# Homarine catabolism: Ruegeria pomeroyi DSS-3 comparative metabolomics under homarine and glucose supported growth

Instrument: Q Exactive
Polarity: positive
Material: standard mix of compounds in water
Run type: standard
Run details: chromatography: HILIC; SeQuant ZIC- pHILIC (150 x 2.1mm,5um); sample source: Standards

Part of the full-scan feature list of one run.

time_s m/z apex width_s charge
659 151.1311 2.2e4 19 -
659 146.0812 1.8e4 22 -
659 218.2114 1.7e4 13 -
659 72.0451 1.7e4 28 -
660 270.1482 3.0e4 40 -
660 742.0928 2.7e4 24 -
660 147.0766 2.4e4 9 -
660 120.0907 2.4e4 16 -
660 171.1380 1.9e4 52 -
661 138.0550 1.4e5 4 -
661 124.0871 1.3e5 4 -
661 103.0870 1.1e5 4 -
661 140.0819 1.1e5 4 -
661 126.1027 1.1e5 5 -
661 109.0764 1.0e5 4 -
661 117.1025 1.0e5 4 -
661 113.0712 9.8e4 5 -
661 111.0556 9.7e4 35 -
661 99.0557 8.9e4 20 -
661 117.0661 8.7e4 3 -
661 127.0867 8.3e4 4 -
661 125.0711 7.6e4 6 -
661 114.0665 6.6e4 4 -
661 85.0766 6.5e4 4 -
661 115.0868 6.5e4 4 -
661 136.0870 5.9e4 6 -
661 138.0661 5.6e4 4 -
661 150.1026 5.2e4 9 -
661 129.0660 5.0e4 80 -
661 131.0816 4.8e4 4 -
661 151.0975 4.1e4 3 -
661 100.0509 4.0e4 10 -
661 113.1076 3.6e4 8 -
661 764.0753 3.5e4 32 -
661 146.0925 3.5e4 13 -
661 248.0257 3.4e4 40 -
661 74.0243 2.9e4 13 -
661 166.0975 2.7e4 6 -
661 115.0505 2.6e4 59 -
661 110.0604 2.3e4 20 -
